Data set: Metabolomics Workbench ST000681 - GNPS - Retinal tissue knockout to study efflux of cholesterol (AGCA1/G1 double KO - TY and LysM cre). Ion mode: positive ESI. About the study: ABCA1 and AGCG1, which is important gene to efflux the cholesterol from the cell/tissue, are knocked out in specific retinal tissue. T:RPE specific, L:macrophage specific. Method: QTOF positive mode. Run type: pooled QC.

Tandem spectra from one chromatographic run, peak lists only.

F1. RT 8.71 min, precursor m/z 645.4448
149.023 100.00, 167.033 6.82, 279.161 5.00, 391.285 21.92, 645.445 44.53

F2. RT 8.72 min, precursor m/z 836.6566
359.216 2.62, 361.275 2.29, 369.351 6.86, 703.566 50.10, 722.490 3.80, 722.621 2.13, 727.564 66.26, 739.635 100.00
801.680 2.15, 801.708 2.57, 836.657 24.11

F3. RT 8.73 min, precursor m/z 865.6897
359.218 1.03, 361.274 1.23, 369.357 1.53, 703.566 16.25, 727.566 23.02, 739.634 40.28, 801.684 2.10, 836.659 18.62
865.692 100.00

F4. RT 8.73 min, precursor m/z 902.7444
575.507 4.58, 605.478 3.57, 629.478 9.50, 703.564 6.30, 727.560 8.73, 739.638 14.66, 836.650 4.24, 865.691 100.00
902.748 58.35

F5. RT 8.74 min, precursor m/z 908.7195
184.073 5.33, 547.484 3.28, 575.507 7.93, 577.518 4.75, 578.525 4.39, 579.526 4.54, 590.487 2.73, 591.491 3.55
599.508 3.42, 603.467 2.85, 605.482 6.37, 611.470 7.13, 613.481 3.63, 616.505 4.83, 617.511 8.08, 629.482 12.48
703.564 4.21, 727.574 5.43, 739.638 8.49, 748.615 2.65, 749.623 5.58, 836.640 2.81, 865.691 69.25, 867.722 3.17
873.737 20.86, 885.728 4.67, 891.712 15.20, 902.736 100.00

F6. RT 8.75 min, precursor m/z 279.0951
57.072 2.34, 121.029 12.71, 149.023 100.00, 149.822 2.42, 205.086 17.14

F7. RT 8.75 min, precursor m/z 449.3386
59.063 100.00, 149.022 30.42, 175.132 3.10, 293.214 6.57, 425.311 10.16, 442.343 10.75, 449.337 25.37

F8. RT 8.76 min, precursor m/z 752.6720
88.113 4.13, 161.131 2.03, 243.210 2.33, 293.210 10.72, 301.141 15.06, 311.222 10.39, 369.353 100.00, 449.335 2.71
495.263 3.85, 549.489 2.10, 551.329 5.36, 579.287 2.28, 579.539 8.33, 581.546 13.87, 607.383 4.47, 645.641 11.30
663.451 7.50, 663.476 2.20, 663.530 4.47, 663.567 2.92, 663.624 2.87, 663.654 3.72, 679.566 10.37, 696.541 3.77
696.595 12.45, 696.700 10.03, 752.662 8.85

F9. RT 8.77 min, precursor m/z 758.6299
184.072 43.47, 293.214 10.66, 301.143 13.46, 311.226 9.35, 369.351 100.00, 461.362 5.99, 463.377 6.48, 521.457 5.19
549.483 6.47, 551.331 7.03, 579.529 9.80, 581.541 15.62, 597.490 5.56, 599.495 7.01, 645.637 12.59, 663.453 10.66
663.555 8.23, 663.641 8.37, 679.555 6.61, 679.588 10.63, 696.564 5.07, 696.602 13.52, 696.697 14.06, 752.556 8.92
752.593 10.54, 752.637 7.59, 752.677 13.54, 752.746 4.45

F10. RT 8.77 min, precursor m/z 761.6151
184.072 29.10, 301.144 3.13, 311.221 2.78, 369.352 25.10, 461.362 5.22, 463.383 3.53, 579.543 2.06, 581.534 2.89
597.485 2.34, 663.450 5.08, 663.546 2.65, 679.575 5.19, 696.556 2.18, 696.603 4.70, 696.653 2.21, 696.688 2.88
741.594 3.55, 752.568 5.23, 752.655 5.83, 758.572 100.00

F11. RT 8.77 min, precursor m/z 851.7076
184.073 8.62, 259.208 1.99, 311.219 1.34, 313.273 1.28, 369.350 10.14, 461.362 2.37, 463.386 1.87, 549.486 1.56
571.474 2.10, 575.508 2.88, 579.547 1.74, 581.539 2.99, 595.471 4.21, 597.494 2.51, 599.501 1.34, 645.630 2.12
663.455 1.91, 663.549 1.80, 679.583 1.82, 696.576 1.56, 696.611 1.35, 696.695 1.81, 752.562 2.22, 752.655 1.88
752.700 1.47, 758.573 53.76, 761.584 30.91, 851.715 100.00

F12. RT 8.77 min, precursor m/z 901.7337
369.352 4.29, 575.506 2.14, 595.481 3.12, 597.487 2.50, 758.571 26.27, 761.597 13.31, 851.715 100.00, 901.740 39.45

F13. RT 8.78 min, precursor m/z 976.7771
595.474 2.22, 758.578 11.19, 758.631 2.32, 761.603 6.98, 851.709 53.96, 901.738 27.08, 901.788 5.57, 927.770 100.00
976.782 5.54

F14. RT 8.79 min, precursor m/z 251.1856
57.033 2.33, 57.072 7.01, 59.051 76.03, 59.065 13.06, 115.059 13.27, 121.028 44.21, 130.049 3.52, 149.021 100.00
149.060 9.44, 205.083 8.86

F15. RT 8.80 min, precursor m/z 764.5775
383.317 12.49, 391.285 2.26, 392.289 2.52, 409.331 13.62, 411.350 2.49, 437.365 2.53, 549.487 3.54, 577.521 15.80
579.537 10.44, 664.661 2.18, 672.625 41.99, 682.595 41.72, 687.556 100.00, 764.567 28.52

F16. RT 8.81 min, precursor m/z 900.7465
579.532 2.34, 672.630 4.32, 682.602 3.74, 687.552 10.92, 764.578 5.94, 891.707 100.00

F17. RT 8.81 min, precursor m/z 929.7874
672.634 4.23, 682.590 3.07, 687.550 8.60, 764.574 5.28, 891.708 100.00, 900.726 26.71, 929.783 41.99

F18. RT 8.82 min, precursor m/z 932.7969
277.214 2.36, 491.372 3.14, 575.501 1.92, 603.533 13.18, 613.485 6.27, 615.501 20.00, 617.512 3.01, 672.624 3.24
682.595 3.75, 687.557 8.48, 764.606 1.91, 773.630 12.56, 879.750 4.71, 891.708 94.48, 897.758 21.67, 900.739 19.76
929.785 68.70, 932.792 100.00

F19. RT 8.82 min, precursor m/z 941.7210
491.377 1.20, 603.538 5.70, 613.482 2.44, 615.503 9.31, 617.513 1.63, 687.558 0.93, 773.628 6.47, 879.742 2.34
891.709 14.84, 897.756 10.11, 900.741 3.34, 929.782 11.58, 932.697 8.34, 932.787 46.39, 941.725 100.00

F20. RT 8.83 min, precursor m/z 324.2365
57.039 6.59, 59.051 18.70, 69.072 5.96, 87.047 12.16, 97.066 4.52, 101.060 5.03, 115.075 19.57, 117.091 3.10
132.136 19.31, 149.023 100.00, 173.116 4.85, 175.133 2.28, 205.087 20.72, 253.943 3.66, 279.167 8.42, 289.199 8.50
289.208 5.85, 307.178 12.07, 307.214 18.96, 313.159 27.93, 313.213 2.03, 313.273 6.09, 324.233 22.06

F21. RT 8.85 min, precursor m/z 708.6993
59.063 12.35, 252.270 4.21, 264.269 28.10, 282.280 6.48, 368.389 1.81, 409.331 3.54, 411.347 7.01, 435.346 4.21
437.362 1.11, 463.377 2.21, 491.409 2.27, 519.435 2.28, 521.455 0.61, 547.470 2.07, 575.503 4.39, 602.625 1.96
603.538 1.22, 614.621 5.12, 632.636 20.86, 650.652 1.24, 706.442 0.69, 708.694 100.00

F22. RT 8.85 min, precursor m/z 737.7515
88.113 33.74, 264.269 4.17, 409.331 4.26, 411.349 8.43, 435.346 6.33, 463.377 3.18, 491.412 2.66, 519.446 2.15
547.471 2.92, 575.504 6.76, 614.625 2.12, 632.636 22.83, 650.642 8.15, 708.698 83.40, 737.753 100.00

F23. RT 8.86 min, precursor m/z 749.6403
59.062 3.81, 264.267 5.73, 411.350 2.66, 575.505 2.76, 614.623 2.90, 632.632 27.44, 650.641 8.49, 708.620 10.99
708.699 41.50, 737.611 3.38, 737.751 100.00

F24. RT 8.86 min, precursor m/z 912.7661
259.206 2.82, 450.360 2.17, 451.365 2.82, 575.499 2.03, 595.472 8.88, 597.486 7.25, 599.505 4.01, 601.514 7.35
632.634 12.36, 650.646 3.50, 708.619 4.36, 708.699 18.10, 737.752 48.30, 749.620 33.72, 852.599 2.02, 859.721 2.39
877.728 100.00, 894.765 2.01

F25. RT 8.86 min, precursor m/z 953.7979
877.728 12.68, 912.742 17.48, 917.722 100.00, 953.791 31.42

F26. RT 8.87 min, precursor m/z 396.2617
59.051 3.45, 87.041 2.83, 88.116 4.98, 101.060 17.69, 118.122 23.83, 149.019 8.33, 159.067 2.87, 187.094 3.11
203.126 4.86, 217.111 6.70, 217.140 13.88, 231.167 3.46, 335.206 2.78, 335.232 5.55, 351.238 6.39, 352.186 4.27
352.231 28.44, 352.252 23.27, 352.288 4.27, 352.311 7.11, 352.354 100.00, 379.239 2.21, 396.259 40.84

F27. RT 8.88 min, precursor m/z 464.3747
74.098 85.74, 88.112 11.16, 129.054 2.25, 133.080 3.43, 149.020 3.63, 159.061 13.12, 159.101 5.00, 173.122 3.91
203.124 11.29, 217.138 6.57, 221.131 2.95, 233.170 6.05, 335.201 10.88, 351.232 3.71, 351.243 13.93, 352.230 37.45
352.259 11.15, 352.356 100.00, 352.381 7.44, 379.229 24.11, 379.242 13.50, 396.207 14.78, 396.259 75.78, 396.297 9.72
464.371 12.81

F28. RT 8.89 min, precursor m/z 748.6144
264.266 2.83, 450.366 4.92, 580.536 60.74, 632.635 4.37, 658.649 8.56, 660.607 4.21, 673.629 100.00, 676.577 2.36
676.652 5.55, 688.597 35.33, 695.544 11.34, 695.649 4.16, 695.735 6.38, 748.612 51.07

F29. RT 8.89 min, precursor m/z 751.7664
88.112 4.63, 102.128 21.23, 264.271 2.30, 432.342 3.03, 450.360 19.81, 579.535 2.61, 580.538 54.59, 632.635 11.35
650.651 4.22, 656.657 2.15, 658.650 8.11, 660.593 3.79, 673.626 100.00, 676.633 3.29, 676.661 3.73, 688.599 43.73
688.668 2.16, 695.548 11.96, 695.645 4.49, 695.725 8.79, 695.768 2.40, 731.675 2.08, 748.547 2.69, 748.608 97.85
751.764 43.07

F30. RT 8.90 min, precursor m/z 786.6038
184.072 23.79, 264.266 1.77, 310.308 3.06, 311.310 2.71, 362.278 1.89, 369.352 1.79, 432.347 2.13, 450.360 8.92
580.537 28.61, 632.625 6.32, 656.647 1.71, 658.651 2.88, 660.590 3.10, 673.622 54.49, 676.582 1.68, 676.651 1.49
688.595 21.40, 695.543 4.64, 695.729 2.37, 695.766 3.15, 726.575 2.53, 748.546 1.62, 748.608 55.66, 751.571 40.48
751.667 4.03, 751.762 27.71, 769.553 2.08, 786.598 100.00
